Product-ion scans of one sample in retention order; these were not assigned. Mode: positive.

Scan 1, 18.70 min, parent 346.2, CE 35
Big peaks (> 25 %): 255.0 | Mid-size peaks (5–25 %): 328.7,310.7

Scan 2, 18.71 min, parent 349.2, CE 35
Big peaks (> 25 %): 258.1,257.2 | Mid-size peaks (5–25 %): 313.7,331.1,331.9,312.7,275.1 | Small peaks (≤ 5 %): 305.2,256.3,330.1,303.4,304.2

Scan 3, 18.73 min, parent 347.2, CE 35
Big peaks (> 25 %): 256.0 | Mid-size peaks (5–25 %): 329.9,311.9,329.2,311.0

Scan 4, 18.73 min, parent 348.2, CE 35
Big peaks (> 25 %): 257.0 | Mid-size peaks (5–25 %): 312.8,330.8,256.0,330.2,311.9

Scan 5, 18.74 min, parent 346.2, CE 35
Big peaks (> 25 %): 254.9 | Mid-size peaks (5–25 %): 310.9,328.8,328.1,310.1

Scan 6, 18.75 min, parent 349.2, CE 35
Big peaks (> 25 %): 258.0,257.1,313.7,331.9 | Mid-size peaks (5–25 %): 331.2,330.5,312.6 | Small peaks (≤ 5 %): 275.1,339.8

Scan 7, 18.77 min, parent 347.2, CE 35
Big peaks (> 25 %): 255.9 | Mid-size peaks (5–25 %): 329.9,329.1,311.3,312.0

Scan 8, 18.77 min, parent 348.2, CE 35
Big peaks (> 25 %): 257.0 | Mid-size peaks (5–25 %): 330.4,313.0,331.0,312.4 | Small peaks (≤ 5 %): 311.7

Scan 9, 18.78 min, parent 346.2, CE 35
Big peaks (> 25 %): 255.1,254.5,328.1,310.7,328.9 | Mid-size peaks (5–25 %): 337.1,300.4 | Small peaks (≤ 5 %): 301.3,331.3

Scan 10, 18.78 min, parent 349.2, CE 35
Big peaks (> 25 %): 258.1,331.3,332.1 | Mid-size peaks (5–25 %): 313.8,257.2,330.6,303.2,340.1,234.0,304.3,305.3,312.9,302.4,189.2 | Small peaks (≤ 5 %): 275.1,319.2

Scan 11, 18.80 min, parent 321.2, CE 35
Big peaks (> 25 %): 305.1,306.0 | Mid-size peaks (5–25 %): 304.4 | Small peaks (≤ 5 %): 167.9,190.1,307.0,169.1

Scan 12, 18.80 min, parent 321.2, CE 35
Big peaks (> 25 %): 304.9 | Mid-size peaks (5–25 %): 303.5,190.2

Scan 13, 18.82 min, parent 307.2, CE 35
Big peaks (> 25 %): 290.3 | Mid-size peaks (5–25 %): 177.0,247.2,173.2,114.1,174.2,289.1,248.3,169.0 | Small peaks (≤ 5 %): 175.3,115.2,265.3

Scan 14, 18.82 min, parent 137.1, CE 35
Big peaks (> 25 %): 90.0 | Mid-size peaks (5–25 %): 120.0,95.1 | Small peaks (≤ 5 %): 119.0,81.0

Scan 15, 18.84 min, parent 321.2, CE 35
Big peaks (> 25 %): 305.0,306.0 | Mid-size peaks (5–25 %): 304.3 | Small peaks (≤ 5 %): 168.0,190.2

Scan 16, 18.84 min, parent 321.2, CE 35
Big peaks (> 25 %): 305.1,304.5 | Mid-size peaks (5–25 %): 303.6,190.1 | Small peaks (≤ 5 %): 208.2

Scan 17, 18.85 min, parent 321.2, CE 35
Big peaks (> 25 %): 304.0,303.2 | Mid-size peaks (5–25 %): 189.2 | Small peaks (≤ 5 %): 207.1,171.1,293.1,275.2

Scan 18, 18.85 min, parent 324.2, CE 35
Big peaks (> 25 %): 307.0,306.3 | Mid-size peaks (5–25 %): 190.1,296.1,279.1,169.0 | Small peaks (≤ 5 %): 191.1,305.5

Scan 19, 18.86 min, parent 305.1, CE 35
Big peaks (> 25 %): 190.1,287.2,172.1,215.1,199.1 | Mid-size peaks (5–25 %): 241.1,259.0,286.6,173.1,171.2,168.0,295.7,288.3,268.9,189.1,125.1,150.2,174.2 | Small peaks (≤ 5 %): 261.2,126.1,243.2,144.1

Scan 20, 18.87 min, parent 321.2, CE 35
Big peaks (> 25 %): 305.1,306.0,304.4 | Mid-size peaks (5–25 %): 307.1,191.2 | Small peaks (≤ 5 %): 190.2,277.1

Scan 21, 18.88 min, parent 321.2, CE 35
Big peaks (> 25 %): 305.0,304.3 | Mid-size peaks (5–25 %): 190.1 | Small peaks (≤ 5 %): 313.0

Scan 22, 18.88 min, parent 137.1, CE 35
Big peaks (> 25 %): 90.0 | Mid-size peaks (5–25 %): 120.0,95.0 | Small peaks (≤ 5 %): 118.9

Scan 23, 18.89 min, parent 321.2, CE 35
Big peaks (> 25 %): 304.2,303.4 | Mid-size peaks (5–25 %): 311.7,171.2,189.1,275.2,207.2 | Small peaks (≤ 5 %): 312.5,293.1,279.2,258.2,285.2

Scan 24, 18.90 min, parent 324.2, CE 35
Big peaks (> 25 %): 307.0,306.2 | Mid-size peaks (5–25 %): 279.3,282.2,278.4,295.5,238.1,190.1,169.0 | Small peaks (≤ 5 %): 209.2,288.3,208.2,309.5,202.3,296.3,315.4

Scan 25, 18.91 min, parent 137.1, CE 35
Big peaks (> 25 %): 90.0,89.0 | Mid-size peaks (5–25 %): 119.0,120.0,95.1,91.1,81.0

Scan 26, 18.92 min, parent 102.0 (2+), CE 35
Big peaks (> 25 %): 60.0,81.8,90.8 | Mid-size peaks (5–25 %): 86.0

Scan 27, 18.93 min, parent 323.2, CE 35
Big peaks (> 25 %): 305.3,306.0 | Mid-size peaks (5–25 %): 295.1,304.6,313.9,278.3,287.2,314.8,277.2,191.2 | Small peaks (≤ 5 %): 157.1,166.3

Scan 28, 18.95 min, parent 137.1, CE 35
Big peaks (> 25 %): 90.0,89.1 | Mid-size peaks (5–25 %): 120.1,91.0,119.0,81.1,95.1

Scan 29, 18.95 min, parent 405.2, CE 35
Big peaks (> 25 %): 372.0,362.3,354.1,135.1,371.4,389.9,363.3,238.0 | Mid-size peaks (5–25 %): 389.1,220.2,361.3 | Small peaks (≤ 5 %): 248.1,397.8,240.2,345.1

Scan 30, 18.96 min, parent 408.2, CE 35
Big peaks (> 25 %): 373.0,363.2,135.0,355.2,364.3 | Mid-size peaks (5–25 %): 391.0,390.0,372.4,239.2,354.6,221.2,362.6,238.5,376.2,248.1,240.1 | Small peaks (≤ 5 %): 241.1

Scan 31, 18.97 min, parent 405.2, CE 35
Big peaks (> 25 %): 370.9,361.1,353.1,135.1 | Mid-size peaks (5–25 %): 237.0,389.0,362.4,388.2,219.2 | Small peaks (≤ 5 %): 396.7,164.1

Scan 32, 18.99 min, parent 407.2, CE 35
Big peaks (> 25 %): 371.0,372.0,135.1,363.3,373.0,362.2,354.1,361.2,390.1,388.4,238.2,389.1,353.2 | Mid-size peaks (5–25 %): 239.2,370.3,237.2,364.3,355.1,352.5,220.1,241.2,209.2

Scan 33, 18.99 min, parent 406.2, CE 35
Big peaks (> 25 %): 371.1,361.2,353.0,135.1,370.4,237.1,362.4 | Mid-size peaks (5–25 %): 388.9,388.3,219.2,238.2,396.7,209.3,335.1,343.2 | Small peaks (≤ 5 %): 164.1,360.0,387.6,319.3

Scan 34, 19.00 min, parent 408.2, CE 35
Big peaks (> 25 %): 363.2,373.1,355.2,135.1,364.3,372.4 | Mid-size peaks (5–25 %): 390.1,391.0,239.2,362.4,221.1 | Small peaks (≤ 5 %): 354.1,241.1,238.5,240.1,320.3

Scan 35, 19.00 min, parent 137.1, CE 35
Big peaks (> 25 %): 90.0 | Mid-size peaks (5–25 %): 120.0,95.1 | Small peaks (≤ 5 %): 81.0,119.0

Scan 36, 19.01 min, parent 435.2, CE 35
Big peaks (> 25 %): 417.3,390.3,135.1,389.2,371.5,360.3,425.9,416.5,372.1,342.4,354.1,353.4 | Mid-size peaks (5–25 %): 399.2,267.2,199.3,249.2,311.2,238.2,219.2,400.2,361.2,403.4

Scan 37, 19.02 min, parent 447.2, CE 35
Big peaks (> 25 %): 132.1,133.0,131.1 | Mid-size peaks (5–25 %): 413.1,414.1,430.3,317.3,299.0,300.2,431.2,318.2,412.1 | Small peaks (≤ 5 %): 168.0,316.4,169.0,150.0,402.3

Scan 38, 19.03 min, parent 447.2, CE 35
Big peaks (> 25 %): 132.1,133.0,131.0 | Mid-size peaks (5–25 %): 430.2,412.2,317.2,299.3,130.0,168.1 | Small peaks (≤ 5 %): 438.8,403.4,298.5,280.9,169.1,429.4

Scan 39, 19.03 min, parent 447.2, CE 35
Big peaks (> 25 %): 132.1,131.1,133.0 | Mid-size peaks (5–25 %): 130.1,429.4,316.1,298.0 | Small peaks (≤ 5 %): 428.5,299.1,297.0,315.0,317.0,168.1

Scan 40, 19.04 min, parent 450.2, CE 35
Big peaks (> 25 %): 133.0,132.0 | Mid-size peaks (5–25 %): 432.3,318.0,300.0 | Small peaks (≤ 5 %): 414.1,282.1,169.1,151.0,301.1,131.0

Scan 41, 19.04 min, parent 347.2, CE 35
Big peaks (> 25 %): 255.9 | Small peaks (≤ 5 %): 273.8

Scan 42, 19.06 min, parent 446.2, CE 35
Big peaks (> 25 %): 132.0,133.0,131.0 | Mid-size peaks (5–25 %): 130.2,299.1,298.0,316.2,317.0,168.1 | Small peaks (≤ 5 %): 167.1

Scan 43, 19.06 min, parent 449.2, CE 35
Big peaks (> 25 %): 133.1,132.0 | Mid-size peaks (5–25 %): 131.1,300.1,299.0,317.1,318.1,431.2,413.1,151.2,150.0 | Small peaks (≤ 5 %): 169.0,168.0

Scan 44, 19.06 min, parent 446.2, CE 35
Big peaks (> 25 %): 132.1,131.0,133.1 | Mid-size peaks (5–25 %): 130.1,298.1,429.2,168.1,316.1 | Small peaks (≤ 5 %): 167.1,280.0,149.0,411.2,299.2,315.0,150.0,297.0

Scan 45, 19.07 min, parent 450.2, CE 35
Big peaks (> 25 %): 133.1,132.1 | Mid-size peaks (5–25 %): 300.0,318.1,169.0 | Small peaks (≤ 5 %): 432.2

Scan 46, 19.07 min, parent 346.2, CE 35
Big peaks (> 25 %): 257.0,256.2 | Mid-size peaks (5–25 %): 274.8,312.8

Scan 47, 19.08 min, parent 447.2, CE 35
Big peaks (> 25 %): 132.0,133.0,131.1 | Mid-size peaks (5–25 %): 317.1,299.3 | Small peaks (≤ 5 %): 168.1,318.0

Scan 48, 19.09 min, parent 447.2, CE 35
Big peaks (> 25 %): 132.1,133.0,131.1 | Mid-size peaks (5–25 %): 299.1,430.2,317.1,316.1,298.0,130.1,412.1,168.1 | Small peaks (≤ 5 %): 149.9

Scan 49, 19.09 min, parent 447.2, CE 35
Big peaks (> 25 %): 132.0,131.1,133.1 | Mid-size peaks (5–25 %): 129.9,316.1,298.1,317.2,315.2 | Small peaks (≤ 5 %): 280.0,297.1,411.2,150.1,168.0,167.0

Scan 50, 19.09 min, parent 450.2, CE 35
Big peaks (> 25 %): 133.1,132.1 | Mid-size peaks (5–25 %): 300.0,318.0,169.0 | Small peaks (≤ 5 %): 282.0,301.0

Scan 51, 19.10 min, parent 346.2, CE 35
Big peaks (> 25 %): 257.1 | Mid-size peaks (5–25 %): 256.1,274.6 | Small peaks (≤ 5 %): 313.0

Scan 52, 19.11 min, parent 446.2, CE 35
Big peaks (> 25 %): 132.1,133.1,131.1 | Mid-size peaks (5–25 %): 130.1,299.1,298.0,168.1,316.1 | Small peaks (≤ 5 %): 317.2,281.1

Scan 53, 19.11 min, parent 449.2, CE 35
Big peaks (> 25 %): 133.0,132.0,131.1 | Mid-size peaks (5–25 %): 299.0,300.1,168.2,317.2,413.2 | Small peaks (≤ 5 %): 281.1,318.1,169.2,150.0

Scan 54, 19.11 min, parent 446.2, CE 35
Big peaks (> 25 %): 132.0,131.0,133.0 | Mid-size peaks (5–25 %): 130.0,316.0,298.2,297.3,167.1 | Small peaks (≤ 5 %): 168.0,314.9,299.1,280.0

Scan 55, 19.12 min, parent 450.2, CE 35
Big peaks (> 25 %): 133.0,132.0 | Mid-size peaks (5–25 %): 300.0,318.0,169.0,414.2,432.3 | Small peaks (≤ 5 %): 281.9

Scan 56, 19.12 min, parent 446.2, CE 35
Big peaks (> 25 %): 131.0,132.0,130.0,133.2 | Mid-size peaks (5–25 %): 315.1,129.1,316.1,298.0,297.1,167.1 | Small peaks (≤ 5 %): 168.1,279.0,280.0,410.2,166.0,299.0

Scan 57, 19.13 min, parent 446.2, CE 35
Big peaks (> 25 %): 132.0,133.1,131.0 | Mid-size peaks (5–25 %): 130.0,299.1,316.1,298.1,317.0,168.0 | Small peaks (≤ 5 %): 300.1

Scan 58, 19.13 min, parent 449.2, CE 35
Big peaks (> 25 %): 133.1,132.0 | Mid-size peaks (5–25 %): 131.1,300.1,299.1,317.0,168.1 | Small peaks (≤ 5 %): 318.1,282.1,169.1

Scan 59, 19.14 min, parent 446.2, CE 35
Big peaks (> 25 %): 132.0,131.0,133.0 | Mid-size peaks (5–25 %): 130.0,298.2,299.1,317.0,316.0 | Small peaks (≤ 5 %): 315.2,167.1,168.0

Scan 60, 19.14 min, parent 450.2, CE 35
Big peaks (> 25 %): 133.0,132.1 | Mid-size peaks (5–25 %): 300.1,318.1,169.0,282.0 | Small peaks (≤ 5 %): 432.2,151.0

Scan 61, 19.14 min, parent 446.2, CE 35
Big peaks (> 25 %): 131.1,132.1,130.0,133.0 | Mid-size peaks (5–25 %): 297.1,129.0,296.1,167.1,428.4,298.1 | Small peaks (≤ 5 %): 316.1,148.9,280.2,427.5,168.1,315.2,279.1

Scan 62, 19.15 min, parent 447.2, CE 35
Big peaks (> 25 %): 132.1,133.1,131.0 | Mid-size peaks (5–25 %): 317.2,299.0,300.0,130.2,318.2,169.0,281.0 | Small peaks (≤ 5 %): 150.2

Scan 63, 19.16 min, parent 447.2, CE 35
Big peaks (> 25 %): 132.0,133.0,131.0 | Mid-size peaks (5–25 %): 299.2,130.1,430.2,317.1,298.1,316.2,281.2 | Small peaks (≤ 5 %): 168.0,150.1,167.1

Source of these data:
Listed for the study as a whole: Medicago truncatula, blank sample
MS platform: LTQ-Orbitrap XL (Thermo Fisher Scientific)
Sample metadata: cultivar: Jemalong A17; treatment: 13C-labeled; organism: Medicago truncatula
Dataset: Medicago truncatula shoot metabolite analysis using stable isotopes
